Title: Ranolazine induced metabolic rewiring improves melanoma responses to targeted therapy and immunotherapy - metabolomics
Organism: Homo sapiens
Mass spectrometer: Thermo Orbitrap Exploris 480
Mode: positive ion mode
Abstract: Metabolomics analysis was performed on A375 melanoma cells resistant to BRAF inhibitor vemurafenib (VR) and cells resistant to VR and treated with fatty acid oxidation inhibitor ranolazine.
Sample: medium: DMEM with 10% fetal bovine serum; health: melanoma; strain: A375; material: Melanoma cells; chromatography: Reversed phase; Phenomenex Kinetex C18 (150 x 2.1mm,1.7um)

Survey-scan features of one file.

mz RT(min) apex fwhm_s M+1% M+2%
69.045 0.77 5.0e4 4 - -
186.076 0.77 4.7e4 65 - -
80.974 0.77 4.1e4 1 - -
211.133 0.77 4.0e4 5 - -
100.076 0.77 5.8e5 79 - -
123.055 0.77 2.8e5 14 - -
215.016 0.77 2.2e5 2 - -
344.215 0.77 2.1e5 80 - -
79.021 0.77 1.9e5 2 - -
176.055 0.77 1.6e5 2 - -
188.035 0.77 1.3e5 2 - -
236.998 0.77 1.2e5 2 - -
180.069 0.77 9.1e4 2 - -
167.090 0.77 8.5e4 4 - -
136.076 0.77 8.2e4 5 - -
275.110 0.77 7.2e4 4 - -
231.904 0.77 6.0e4 4 - -
198.037 0.77 5.5e4 3 - -
158.045 0.77 5.3e4 2 - -
313.889 0.77 4.9e4 3 - -
203.139 0.77 4.9e4 4 - -
162.058 0.77 4.8e4 3 - -
159.028 0.77 4.7e4 2 - -
330.821 0.77 4.5e4 5 - -
185.115 0.77 4.4e4 33 - -
228.232 0.78 4.1e5 80 - -
284.295 0.78 3.4e5 85 - -
283.282 0.78 3.2e5 83 11 -
174.953 0.78 1.7e5 8 - -
239.149 0.78 9.2e4 4 - -
117.066 0.78 6.4e4 74 - -
178.099 0.78 6.3e5 81 - -
229.907 0.78 1.3e5 6 - -
172.170 0.78 1.0e5 79 - -
342.847 0.79 8.9e4 3 - -
251.889 0.79 7.2e4 4 - -
172.956 0.79 5.6e5 7 - -
220.118 0.79 3.6e5 3 - -
146.165 0.79 2.2e5 3 - -
187.133 0.79 8.7e4 12 - -
519.139 0.79 7.6e4 64 43 -
174.957 0.79 7.3e4 8 - -
322.077 0.79 5.4e4 2 - -
196.865 0.79 4.8e4 2 - -
173.916 0.79 4.0e4 3 - -
222.889 0.80 2.0e5 3 - -
242.100 0.80 6.7e4 3 - -
99.012 0.80 5.5e4 8 - -
90.007 0.80 5.4e4 8 - -
198.862 0.80 4.7e4 2 - -
344.059 0.80 4.2e4 2 - -
280.847 0.80 7.4e4 3 - -
282.844 0.80 5.1e4 2 - -
256.821 0.80 5.0e4 2 - -
193.930 0.80 3.1e5 8 - -
234.957 0.80 2.1e5 6 - -
131.930 0.80 1.6e5 6 - -
127.979 0.80 1.2e5 4 - -
195.968 0.80 1.1e5 14 - -
211.941 0.80 8.6e4 6 - -
97.534 0.80 7.5e4 5 - -
149.940 0.80 6.8e4 6 - -
179.103 0.80 5.6e4 74 - -
268.821 0.80 5.2e4 5 - -
133.927 0.80 4.6e4 6 - -
145.990 0.80 3.9e4 2 - -
218.984 0.81 1.7e5 8 - -
117.102 0.81 1.0e5 7 - -
234.430 0.81 9.0e4 2 - -
85.076 0.81 7.2e4 4 - -
203.007 0.81 6.6e4 8 - -
199.990 0.81 6.6e4 5 - -
186.185 0.81 5.8e4 71 - -
171.101 0.81 5.2e4 4 - -
181.979 0.81 4.3e4 6 - -
74.060 0.81 5.8e5 4 - -
428.037 0.81 1.7e5 8 - -
384.967 0.81 1.0e5 3 - -
90.008 0.81 8.1e4 1 - -
450.019 0.81 7.2e4 4 - -
76.076 0.81 7.1e4 3 - -
110.522 0.81 6.9e4 3 - -
157.086 0.81 5.6e4 3 - -
406.949 0.81 5.0e4 3 - -
126.987 0.81 4.8e4 8 - -
110.020 0.82 7.3e5 15 - -
362.985 0.82 2.5e5 4 - -
177.958 0.82 1.7e5 11 - -
341.003 0.82 1.4e5 8 - -
134.039 0.82 1.2e5 5 - -
168.983 0.82 8.8e4 5 - -
589.045 0.82 5.0e4 3 - -
209.974 0.82 4.0e4 10 - -
610.184 0.82 3.9e4 15 - -
105.520 0.82 8.2e4 6 - -
608.089 0.82 6.5e4 3 - -
405.009 0.82 6.1e4 12 - -
630.071 0.82 5.5e4 4 - -
111.522 0.82 4.8e4 2 - -
117.982 0.83 5.1e4 8 - -
